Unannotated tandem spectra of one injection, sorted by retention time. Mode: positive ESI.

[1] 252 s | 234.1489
117.0701 0.09
143.0857 0.04
147.0305 0.02
160.1123 0.99
202.1226 0.06
219.1261 0.02
234.1488 1.00

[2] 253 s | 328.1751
75.0443 0.13
79.0544 0.02
81.0700 0.03
84.0445 0.24
91.0543 0.05
93.0699 0.68
95.0491 0.02
111.0805 0.10
116.0706 0.44
121.1012 0.44
130.0499 0.39
139.1117 0.03
140.1071 0.04
145.0496 0.10
149.0963 0.04
162.0762 1.00
328.1749 0.14

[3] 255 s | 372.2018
80.0498 0.05
88.0394 1.00
95.0856 0.35
99.0441 0.06
119.0857 0.08
133.1011 0.09
147.0809 0.06
155.1067 0.12
175.1119 0.36
179.1069 0.07
202.1227 0.19
203.1067 0.49
207.1382 0.12
230.1175 0.09
234.1486 0.09
235.1329 0.13
242.1384 0.05
242.1903 0.07
245.1170 0.05
262.1440 0.08
291.1221 0.07
294.1694 0.16
319.1172 0.06
322.1639 0.11
337.1279 0.13
340.1758 0.05
354.1916 0.80
355.1379 0.06

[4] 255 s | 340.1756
88.0394 0.34
95.0856 0.12
119.0857 0.08
126.0550 0.08
175.1117 0.11
202.1221 0.25
203.1069 0.16
220.1333 0.11
230.1175 0.14
234.1132 0.08
234.1488 0.10
248.0937 0.08
248.1278 0.37
262.1082 0.07
262.1440 0.08
266.1032 0.07
276.1243 0.12
280.1540 0.33
290.1033 0.07
290.1345 0.08
294.1346 0.12
294.1699 0.33
304.1196 0.10
308.1122 0.13
308.1491 0.22
322.1295 0.25
322.1663 0.14
340.1768 1.00

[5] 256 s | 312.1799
81.0701 0.36
84.0446 0.24
91.0543 0.08
93.0700 0.70
95.0493 0.09
95.0854 0.04
105.0699 0.05
107.0855 0.04
109.1012 0.03
116.0707 0.50
123.0806 0.05
123.1168 0.12
130.0500 0.37
133.1013 0.08
145.0497 0.10
161.0965 0.03
162.0763 1.00
203.1070 0.03
220.1331 0.04
234.1136 0.03
248.1286 0.06
252.1235 0.03
262.1071 0.03
266.1387 0.07
294.0982 0.04
294.1337 0.10
295.1190 0.03
312.1836 0.21

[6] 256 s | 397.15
173.0967 0.41
177.0909 0.37
189.0909 0.36
203.1059 0.37
215.1083 0.45
227.1071 0.50
229.0873 0.37
231.1021 0.48
241.1214 0.40
245.1175 0.39
255.1019 0.43
259.0955 0.47
269.1173 0.42
271.1318 0.41
273.1121 0.61
287.1274 0.64
291.1224 0.43
301.1081 0.45
315.1223 0.84
315.1588 0.43
319.1194 0.56
333.1338 1.00
337.1282 0.37
343.1183 0.42
361.1279 0.87
365.1323 0.45
379.1402 0.94
397.1490 0.90

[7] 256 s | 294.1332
88.0394 0.73
95.0492 0.03
109.0649 0.39
119.0857 0.05
147.0804 0.09
149.0964 0.03
161.0963 0.09
163.0865 0.12
166.0863 0.05
188.1075 0.04
189.0911 0.11
189.1148 0.05
193.0861 0.05
205.0856 0.03
207.1018 0.40
212.0919 0.13
216.1038 0.04
217.0992 0.09
230.1172 0.08
234.1123 0.07
248.1275 0.13
258.1137 0.03
262.1086 0.12
276.0896 0.03
276.1232 0.15
276.1597 0.07
280.1183 0.04
294.1337 1.00

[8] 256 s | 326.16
80.0498 0.11
88.0396 0.07
95.0856 0.26
119.0857 0.09
133.1013 0.11
147.0806 0.07
152.0705 0.07
161.0963 0.17
166.0863 0.08
175.1120 0.26
185.0960 0.07
193.1223 0.10
202.1228 0.27
203.1070 0.26
220.0981 0.07
220.1334 0.12
230.1176 0.19
234.1488 0.08
248.1284 0.25
262.1434 0.16
266.1386 0.11
276.1224 0.14
280.1196 0.07
280.1537 0.64
294.1328 0.16
308.1129 0.14
308.1488 0.18
326.1598 1.00

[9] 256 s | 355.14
157.1016 0.47
159.0810 0.44
159.1171 0.44
161.0962 0.53
171.1168 0.41
173.0966 0.52
175.0760 0.48
177.0907 0.41
185.0954 0.56
187.1122 0.46
189.0910 0.71
191.1074 0.40
199.1113 0.41
203.1072 0.63
217.0865 0.58
217.1217 0.47
227.1063 0.50
231.1015 0.80
245.1169 0.79
259.0967 0.48
273.1120 0.97
277.1056 0.47
291.1231 0.98
301.1073 0.43
309.1350 0.50
319.1180 0.93
337.1296 1.00
355.1397 0.61

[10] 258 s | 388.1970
80.0497 0.36
84.0445 0.07
86.0966 0.35
116.0706 0.08
140.0705 0.28
144.0655 0.15
168.0657 0.08
173.0961 0.09
176.0920 0.41
185.1651 0.22
200.0916 0.07
200.1074 0.13
204.1016 0.08
218.1182 0.07
232.1335 0.16
250.1442 0.11
260.1282 0.15
278.1384 0.13
292.1538 0.16
307.1167 0.08
310.1644 0.22
325.1275 0.11
328.1763 0.10
335.1120 0.10
352.1758 0.20
353.1235 0.14
370.1875 0.34
388.2011 1.00

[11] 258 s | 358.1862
80.0497 0.06
95.0492 0.04
108.0808 0.06
126.0549 0.04
140.0706 0.04
152.0704 0.04
157.1012 0.04
161.0961 0.05
166.0863 0.07
174.1276 0.08
175.1118 0.09
181.1105 0.04
202.1227 0.41
203.1068 0.09
206.1176 0.10
214.1073 0.21
220.1334 0.07
230.1176 0.12
234.1490 0.16
235.1333 0.05
248.1282 0.22
262.1439 0.31
276.1228 0.09
280.1541 0.36
294.1694 0.34
308.1483 0.16
323.1123 0.05
340.1760 1.00

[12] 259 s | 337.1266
105.0700 0.02
143.0861 0.02
145.1017 0.03
150.0776 1.00
157.1014 0.03
161.0962 0.02
171.1165 0.03
173.0960 0.03
185.0965 0.03
187.1123 0.03
199.1111 0.02
203.1053 0.02
227.1066 0.03
229.1223 0.03
231.0992 0.03
245.1188 0.03
259.0946 0.02
273.1129 0.06
273.1488 0.03
277.1146 0.03
291.1255 0.05
301.1080 0.02
301.1444 0.03
305.1121 0.05
305.1495 0.04
319.1204 0.06
319.1589 0.05
319.2087 0.02

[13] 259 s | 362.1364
85.0650 0.02
104.0529 0.05
109.0648 0.01
158.0997 0.04
164.0740 0.05
171.1492 0.05
172.0430 0.02
194.0811 0.02
199.1450 0.02
200.0374 0.05
203.1214 0.09
228.0335 0.01
230.0582 0.40
231.1188 0.03
234.1490 0.02
257.0588 0.03
285.0536 0.02
288.0988 0.02
290.0791 0.03
294.1334 0.02
300.1934 0.03
302.1143 0.05
316.1911 0.02
317.0802 0.04
330.1074 0.06
344.1199 0.02
344.1566 0.03
362.1367 1.00

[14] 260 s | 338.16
88.0394 1.00
93.0700 0.05
95.0856 0.06
111.0806 0.05
139.0757 0.03
145.1014 0.04
150.0778 0.02
159.0808 0.04
166.0868 0.02
173.0964 0.20
177.0911 0.03
195.1131 0.03
200.1067 0.05
201.0912 0.13
218.1175 0.03
228.1037 0.02
233.1172 0.06
246.1132 0.02
260.1288 0.04
274.1084 0.02
278.1394 0.05
292.1192 0.02
292.1557 0.02
306.0970 0.02
320.1146 0.04
320.1509 0.06
338.1604 0.37

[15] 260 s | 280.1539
80.0497 0.37
94.0653 0.09
95.0856 0.37
106.0650 0.08
108.0808 0.10
119.0855 0.13
122.0966 0.09
124.0759 0.11
126.0550 0.09
145.1013 0.15
146.0963 0.10
152.0707 0.09
166.0865 0.10
173.0967 0.10
174.1278 0.14
181.1099 0.12
188.1066 0.07
191.1071 0.17
192.1017 0.10
202.1227 0.40
206.1177 0.07
220.1335 0.18
230.1181 0.11
234.1483 0.10
248.1271 0.14
262.1052 0.10
262.1445 0.18
280.1546 1.00

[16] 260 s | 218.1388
95.0856 0.09
97.0649 0.28
113.0961 0.12
115.0754 0.05
143.0704 0.04
155.1068 1.00
201.1122 0.12

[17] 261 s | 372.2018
86.0965 0.18
88.0394 1.00
95.0854 0.29
101.0598 0.16
109.0649 0.12
130.0863 0.18
175.1120 0.47
187.1122 0.13
202.1228 0.17
203.1063 0.50
234.1498 0.16
235.1330 0.15
245.1169 0.18
249.1126 0.12
273.1113 0.15
277.1066 0.08
291.1225 0.31
294.1697 0.08
308.1514 0.13
309.1316 0.27
319.1175 0.21
319.1517 0.10
337.0906 0.18
337.1280 0.35
337.1655 0.11
340.1758 0.26
354.1924 0.75
355.1396 0.30

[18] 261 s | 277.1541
120.0809 0.37
130.0864 1.00
157.0761 0.10
175.0874 0.03
217.0991 0.04
232.1333 0.04
245.0556 0.03
277.1548 0.26

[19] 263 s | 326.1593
80.0497 0.10
88.0394 0.10
95.0855 0.41
119.0856 0.11
126.0550 0.07
133.1012 0.14
147.0805 0.06
147.1168 0.06
152.0706 0.09
155.1067 0.09
157.1012 0.07
161.0962 0.20
165.0911 0.08
175.1118 0.33
191.1067 0.09
193.1224 0.20
202.1226 0.21
203.1067 0.31
220.1333 0.11
221.1174 0.07
230.1176 0.14
234.1490 0.07
248.1280 0.24
266.1385 0.14
280.1541 0.57
294.1331 0.12
308.1487 0.09
326.1597 1.00

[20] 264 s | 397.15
157.1012 0.35
171.1173 0.32
199.1119 0.44
201.0910 0.35
213.0908 0.43
227.1062 0.56
229.1233 0.35
231.1025 0.39
241.1222 0.45
245.1168 0.36
255.1029 0.38
259.0954 0.34
269.1173 0.49
271.1337 0.35
273.1127 0.47
287.1278 0.62
291.1238 0.39
301.1071 0.51
315.1223 0.71
315.1590 0.33
319.1186 0.45
333.1350 0.81
337.1307 0.31
343.1171 0.39
351.1462 0.50
361.1295 0.75
379.1394 0.88
397.1493 1.00

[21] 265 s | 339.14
145.1011 0.51
157.1018 0.50
159.0811 0.42
159.1173 0.40
173.0965 0.58
177.0913 0.41
187.1122 0.61
189.0910 0.55
191.1061 0.44
201.0911 0.52
201.1268 0.42
215.1063 0.58
219.1014 0.44
229.0843 0.39
229.1214 0.64
233.1153 0.41
243.1005 0.44
247.1318 0.43
257.1176 0.50
261.1099 0.43
275.0952 0.44
275.1284 0.90
293.1348 0.43
303.1231 0.67
307.1279 0.68
321.0998 0.54
321.1366 1.00
322.1288 0.40

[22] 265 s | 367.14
159.1168 0.25
171.1163 0.32
173.0959 0.35
187.1118 0.32
199.1120 0.35
201.0910 0.32
203.1066 0.30
215.1067 0.49
229.1220 0.40
239.1072 0.25
243.1012 0.44
243.1375 0.32
257.1174 0.49
261.1127 0.33
275.1283 0.40
285.1122 0.50
285.1480 0.28
289.1084 0.34
303.1231 0.72
303.1591 0.37
321.1349 0.45
331.1185 0.49
331.1505 0.39
335.1282 0.35
335.1584 0.33
349.1279 0.74
349.1745 0.46
367.1420 1.00

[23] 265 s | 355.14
109.0647 0.36
123.0806 0.38
145.1012 0.43
157.1016 0.38
159.1162 0.44
161.0963 0.37
171.1168 0.35
173.0970 0.41
185.0964 0.40
187.1119 0.38
189.0901 0.49
199.1125 0.38
203.1072 0.54
213.0911 0.38
215.1061 0.36
217.1199 0.40
227.1057 0.35
231.1020 0.63
245.1168 0.59
249.1097 0.40
259.0973 0.44
273.1119 0.79
277.1081 0.41
291.1257 1.00
309.1333 0.58
319.1182 0.72
337.1310 0.91
355.1368 0.56

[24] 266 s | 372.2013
88.0394 1.00
95.0856 0.31
119.0856 0.06
133.1011 0.08
147.0804 0.06
155.1067 0.12
161.0963 0.04
173.0966 0.04
175.1118 0.35
179.1069 0.07
185.0961 0.04
193.1225 0.04
202.1225 0.16
203.1067 0.49
207.1381 0.13
230.1178 0.10
234.1485 0.08
235.1327 0.15
245.1175 0.04
262.1433 0.09
290.1393 0.05
291.1222 0.04
294.1694 0.18
309.1321 0.04
319.1174 0.04
322.1648 0.19
337.1272 0.07
354.1916 1.00

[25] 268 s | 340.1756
80.0497 0.12
88.0394 0.25
95.0855 0.11
102.0550 0.05
106.0652 0.10
108.0808 0.09
122.0964 0.05
140.0707 0.07
166.0864 0.19
174.1278 0.09
175.1119 0.07
181.1099 0.10
202.1227 0.53
203.1067 0.10
206.1176 0.14
217.1228 0.05
220.1334 0.14
226.1075 0.13
228.1230 0.05
230.1177 0.15
234.1488 0.05
248.1280 0.06
262.1436 0.40
280.1541 0.88
290.1385 0.07
294.1694 0.16
322.1649 0.16
340.1758 1.00

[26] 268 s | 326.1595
80.0496 0.10
88.0394 0.07
95.0856 0.33
119.0856 0.10
133.1012 0.11
147.1166 0.05
152.0707 0.08
155.1068 0.07
157.1013 0.07
161.0962 0.18
165.0910 0.07
175.1119 0.32
191.1068 0.07
193.1225 0.18
202.1226 0.19
203.1067 0.30
220.1333 0.10
230.1177 0.12
234.1493 0.06
248.1280 0.27
262.1440 0.06
266.1388 0.16
276.1230 0.06
280.1541 0.48
294.1324 0.14
308.1134 0.06
308.1490 0.12
326.1599 1.00

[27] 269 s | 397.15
157.1010 0.40
199.1116 0.59
203.1067 0.40
213.0912 0.48
215.1067 0.43
227.1076 0.51
229.1225 0.40
231.1010 0.39
241.1231 0.47
243.1387 0.40
245.1170 0.61
255.1025 0.39
259.0964 0.53
269.1174 0.49
273.1123 0.58
287.1279 0.71
291.1232 0.44
301.1076 0.44
315.1224 0.78
315.1588 0.44
319.1180 0.58
333.1336 0.90
337.1283 0.38
343.1552 0.40
351.1445 0.43
361.1296 0.69
379.1385 1.00
397.1459 0.94

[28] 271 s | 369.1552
159.0807 0.40
171.1167 0.42
173.0960 0.43
175.0757 0.40
189.0910 0.38
199.1116 0.38
201.0916 0.40
203.1063 0.39
217.0862 0.46
217.1220 0.38
227.1070 0.41
231.1005 0.38
241.1232 0.44
245.0816 0.34
245.1175 0.61
259.0952 0.46
259.1331 0.68
273.1125 0.43
287.1278 0.78
305.1027 0.40
305.1389 0.82
315.1228 0.42
323.1119 0.39
323.1445 0.43
333.1336 0.88
351.1069 0.36
351.1471 1.00
369.1546 0.47

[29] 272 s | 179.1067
79.0545 0.03
91.0542 0.11
93.0701 0.11
95.0492 0.08
95.0855 0.05
105.0700 0.27
107.0856 0.24
109.0648 0.07
109.1011 0.06
110.0965 0.03
119.0491 0.06
119.0857 0.21
121.0647 0.08
123.0805 0.05
133.0648 0.09
133.1012 0.59
135.1169 0.03
136.0463 0.03
137.0594 0.07
137.0709 0.06
137.0959 0.08
138.0914 0.18
143.0854 0.03
151.0755 0.08
151.1121 0.11
161.0601 0.09
161.0963 0.34
179.1064 1.00

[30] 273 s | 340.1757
80.0496 0.33
88.0394 0.28
94.0651 0.05
95.0855 0.17
102.0550 0.08
119.0855 0.06
133.1012 0.05
140.0706 0.20
145.1012 0.08
157.1012 0.06
161.0961 0.11
166.0863 0.19
174.1277 0.08
175.1118 0.07
177.0910 0.07
202.1225 0.18
203.1066 0.07
205.1225 0.11
206.1175 0.06
207.1386 0.07
220.1333 0.12
230.1177 0.07
234.1488 0.11
248.1280 0.06
262.1435 0.18
280.1540 1.00
294.1692 0.10
340.1757 0.96

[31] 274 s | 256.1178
108.0444 0.17
122.0600 0.08
124.0755 0.03
136.0757 0.04
150.0551 0.18
154.0863 0.08
164.0706 0.13
178.0853 0.03
182.0813 1.00
192.0655 0.10
196.0967 0.23
206.0814 0.04
224.0920 0.24
238.1072 0.04
238.1424 0.03
256.1162 0.31

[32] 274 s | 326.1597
80.0498 0.11
88.0394 0.12
95.0856 0.31
119.0856 0.12
133.1013 0.10
138.0913 0.11
152.0706 0.11
161.0963 0.21
175.1120 0.33
193.1230 0.15
202.1227 0.29
203.1061 0.26
220.1336 0.14
230.1179 0.15
234.1481 0.09
248.0913 0.09
248.1281 0.43
262.1092 0.10
262.1402 0.09
266.1377 0.26
276.1223 0.11
280.1184 0.08
280.1537 0.63
291.1219 0.10
294.1324 0.26
308.1122 0.15
308.1486 0.17
326.1579 1.00

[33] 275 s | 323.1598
84.0445 0.17
119.0854 0.02
120.0808 1.00
121.0649 0.08
131.0492 0.04
144.0655 0.08
161.0961 0.03
163.0756 0.07
171.1168 0.03
173.0963 0.03
180.1019 0.60
186.0915 0.04
203.1061 0.03
217.1215 0.03
231.0985 0.03
231.1373 0.03
241.1221 0.03
246.1127 0.06
259.0940 0.03
259.1329 0.04
277.1075 0.03
277.1434 0.03
287.1274 0.03
291.1345 0.05
305.1042 0.03
305.1418 0.06
306.1331 0.08
323.1571 0.14

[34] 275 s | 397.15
95.0494 0.36
173.0963 0.46
185.0961 0.40
199.1124 0.43
201.0914 0.37
203.1067 0.46
213.0916 0.47
215.1073 0.39
217.0863 0.38
227.1077 0.59
229.1222 0.50
231.1023 0.39
241.1228 0.49
245.1166 0.53
259.0952 0.41
269.1170 0.59
271.1334 0.38
273.1122 0.69
287.1274 0.67
301.1071 0.55
315.1223 0.87
315.1593 0.37
319.1201 0.45
333.1337 1.00
337.1268 0.37
351.1444 0.39
361.1292 0.79
379.1381 0.96

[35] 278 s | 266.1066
134.0460 0.04
165.0230 0.02
182.0496 1.00
194.0493 0.04
205.0543 0.02
231.0700 0.09
248.0962 0.21
266.1066 0.63

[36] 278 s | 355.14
145.1012 0.34
157.1010 0.37
159.1169 0.39
163.0755 0.32
171.1170 0.34
173.0958 0.47
185.0959 0.38
187.1116 0.40
189.0905 0.44
199.1116 0.32
203.0702 0.33
203.1072 0.51
213.0909 0.34
217.1213 0.42
227.1068 0.33
229.1228 0.38
231.1026 0.57
245.1169 0.71
273.1117 0.68
277.1079 0.50
291.1229 1.00
295.1752 0.45
309.1343 0.52
319.1181 0.80
319.1541 0.42
323.1173 0.40
337.1292 0.84
355.1380 0.42

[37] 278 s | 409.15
157.1018 0.28
173.0958 0.27
211.1120 0.28
215.1073 0.28
225.1275 0.23
227.1068 0.27
229.1223 0.27
239.1067 0.28
241.1229 0.24
257.1172 0.44
267.1018 0.24
283.1325 0.25
285.1130 0.35
299.1279 0.42
303.1226 0.26
317.1400 0.28
327.1222 0.51
327.1596 0.27
331.1191 0.37
345.1337 0.48
349.1317 0.25
355.1186 0.24
363.1437 0.45
373.1289 0.46
373.1684 0.32
391.1383 0.62
391.1819 0.27
409.1507 1.00

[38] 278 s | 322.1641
95.0855 0.06
102.0551 0.27
105.0699 0.03
119.0855 0.03
126.0549 0.06
133.0650 0.17
157.1014 0.23
161.0962 0.38
173.0963 0.11
175.1117 0.05
189.0911 0.17
201.0907 0.07
202.1219 0.13
206.1174 0.03
221.1173 0.12
230.1174 0.27
234.1133 0.03
244.1339 0.06
258.1162 0.06
262.1087 0.07
262.1438 0.30
276.1232 0.08
290.1038 0.05
290.1389 0.16
304.1184 0.17
304.1547 0.15
304.1894 0.04
322.1651 1.00

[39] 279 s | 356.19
75.0445 0.05
80.0497 0.09
95.0856 0.03
132.0807 0.04
140.0705 0.03
173.0960 0.06
178.0858 0.04
181.0719 0.05
192.1014 0.07
201.0908 0.05
208.1193 0.96
233.1175 0.03
250.1279 0.16
252.1229 0.26
266.1384 0.03
270.2062 0.05
275.1277 0.04
278.1384 0.03
292.1557 0.04
293.1378 0.03
303.1219 0.04
310.1648 0.08
321.1334 0.05
324.1788 0.17
338.1237 0.03
338.1603 0.05
339.1459 0.04
356.1929 1.00

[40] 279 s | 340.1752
80.0497 0.09
88.0394 0.58
95.0855 0.30
102.0550 0.10
119.0856 0.07
126.0549 0.08
133.1011 0.04
152.0707 0.08
155.1067 0.06
157.1013 0.07
161.0962 0.11
173.0961 0.04
174.1276 0.04
175.1118 0.11
191.1067 0.09
193.1223 0.07
202.1226 0.19
203.1066 0.12
220.1334 0.08
221.1175 0.04
230.1177 0.10
234.1488 0.07
248.1280 0.13
262.1436 0.11
280.1540 0.55
308.1486 0.06
322.1649 0.08
340.1758 1.00

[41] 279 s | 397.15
164.0706 0.72
173.0967 0.38
189.0908 0.34
196.0970 0.38
203.1068 0.42
215.1071 0.50
219.1018 0.38
227.1070 0.46
229.1222 0.35
241.1230 0.38
255.1011 0.39
259.1331 0.37
269.1167 0.37
271.1323 0.34
273.1120 0.48
287.1274 0.59
291.1234 0.40
301.1069 0.48
315.1228 0.67
319.1188 0.46
333.1341 1.00
347.1137 0.34
351.1451 0.57
361.1268 0.76
361.1692 0.35
365.1320 0.39
379.1362 0.75
397.1463 0.88

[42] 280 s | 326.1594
88.0394 0.12
95.0855 0.25
119.0855 0.17
133.1012 0.14
159.1168 0.11
161.0959 0.19
175.1119 0.24
193.1226 0.12
202.1225 0.16
203.1066 0.23
205.1221 0.10
220.1343 0.11
230.1168 0.13
248.1287 0.32
262.1093 0.10
262.1432 0.17
266.1028 0.11
266.1370 0.16
276.1231 0.33
280.1199 0.14
280.1543 0.48
291.1225 0.12
294.0973 0.17
294.1338 0.31
308.1134 0.21
308.1493 0.30
309.1339 0.16
326.1602 1.00

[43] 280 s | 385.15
135.0803 0.50
159.0807 0.45
161.0959 0.42
163.0756 0.43
173.0959 0.52
177.0912 0.47
199.1118 0.43
201.0913 0.45
203.1066 0.46
215.1071 0.61
219.1021 0.43
229.0857 0.43
229.1224 0.47
233.1171 0.46
243.1019 0.70
247.0964 0.46
257.1179 0.60
261.1117 0.60
271.0966 0.43
275.1273 0.56
289.1066 0.67
303.1222 0.80
307.1183 0.47
321.1331 1.00
331.1168 0.48
339.1465 0.42
349.1288 0.87
367.1394 0.70

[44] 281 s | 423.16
86.0965 0.39
199.1115 0.34
201.0909 0.32
215.1069 0.38
227.1067 0.39
229.1223 0.35
239.1071 0.38
241.1217 0.31
253.1221 0.31
255.1377 0.37
257.1157 0.44
271.1321 0.47
281.1162 0.35
285.1125 0.37
297.1482 0.39
299.1272 0.57
313.1424 0.64
323.1273 0.31
327.1224 0.39
341.1391 0.76
345.1371 0.37
359.1512 0.88
369.1338 0.33
387.1442 0.60
391.1472 0.36
405.1161 0.30
405.1578 0.97
423.1657 1.00

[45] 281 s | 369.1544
159.0803 0.33
171.1169 0.37
173.0968 0.41
177.0916 0.36
185.0964 0.35
189.0908 0.33
199.1121 0.38
201.0915 0.34
203.1069 0.45
213.0911 0.34
217.0860 0.37
217.1225 0.39
231.1010 0.48
243.1389 0.34
245.1167 0.56
259.1335 0.51
273.1122 0.45
277.1434 0.39
287.1275 0.77
291.1237 0.33
305.1035 0.43
305.1384 1.00
315.1223 0.40
323.1501 0.32
333.1334 0.95
337.1346 0.35
351.1454 0.71
369.1534 0.72

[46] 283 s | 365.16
157.1010 0.41
171.1166 0.39
173.0964 0.44
185.0966 0.41
199.1114 0.46
203.1067 0.40
213.0912 0.38
213.1269 0.47
227.1071 0.45
241.1208 0.58
255.1006 0.46
255.1385 0.46
259.1045 0.40
259.1335 0.38
273.1138 0.44
277.1187 0.46
283.1330 0.39
287.1281 0.48
301.1102 0.56
301.1442 1.00
305.1106 0.34
319.1209 0.43
319.1563 0.70
321.1799 0.42
329.1391 0.82
333.1432 0.72
347.1106 0.59
347.1526 0.89

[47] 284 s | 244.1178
124.0757 0.12
152.0707 0.06
156.1021 0.08
184.0969 0.56
212.0918 1.00

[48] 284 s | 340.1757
80.0497 0.10
88.0394 0.38
95.0856 0.19
102.0550 0.06
119.0856 0.05
126.0551 0.05
146.0963 0.04
152.0707 0.06
157.1014 0.05
161.0963 0.08
166.0864 0.06
174.1278 0.06
175.1120 0.09
181.1098 0.06
185.0963 0.04
191.1067 0.07
202.1227 0.34
203.1067 0.09
206.1177 0.07
220.1334 0.11
230.1177 0.12
234.1488 0.08
248.1280 0.14
262.1436 0.23
280.1541 0.73
308.1493 0.06
322.1655 0.12
340.1764 1.00

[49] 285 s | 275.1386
101.0598 0.02
157.1010 0.02
159.0805 0.02
159.1169 0.02
169.1007 0.02
173.0965 0.03
187.1118 0.04
200.0946 0.03
201.1273 0.03
204.1385 0.02
212.1073 0.13
215.1075 0.02
228.0893 0.25
229.0982 0.34
229.1333 0.07
239.1181 0.03
240.1014 0.03
242.1052 0.42
257.1286 1.00
275.1383 0.54

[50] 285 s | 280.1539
80.0497 0.52
94.0652 0.15
95.0856 0.69
114.0550 0.08
119.0856 0.23
126.0550 0.23
145.1012 0.19
146.0965 0.12
152.0707 0.14
155.1068 0.08
157.1011 0.07
159.1169 0.08
160.0757 0.07
163.0755 0.12
173.0964 0.15
174.0913 0.08
174.1279 0.13
191.1067 0.38
192.1022 0.09
202.1226 0.39
205.1230 0.10
220.1332 0.18
230.1177 0.10
234.1488 0.13
248.1279 0.23
262.1084 0.07
262.1440 0.10
280.1543 1.00

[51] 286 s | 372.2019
80.0498 0.06
88.0394 0.15
95.0853 0.06
146.0968 0.05
166.0858 0.06
173.0956 0.05
174.1282 0.05
175.1117 0.06
181.1100 0.06
185.0963 0.06
202.1227 0.39
203.1060 0.08
206.1173 0.10
228.1230 0.23
230.1178 0.12
234.1491 0.13
245.1167 0.06
248.1289 0.05
262.1435 0.48
290.1384 0.11
291.1221 0.11
294.1696 0.48
309.1333 0.09
319.1180 0.07
322.1646 0.13
337.1277 0.17
354.1917 1.00
355.1380 0.07

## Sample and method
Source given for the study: environmental samples
Instrument: Q Exactive
Run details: method: C18 reverse phase, positive ESI, Q Exactive; material: seawater dissolved organic matter; extract: PPL solid-phase extraction, methanol elution; latitude and longitude as deposited: 34.85 N, 121.55 W
Data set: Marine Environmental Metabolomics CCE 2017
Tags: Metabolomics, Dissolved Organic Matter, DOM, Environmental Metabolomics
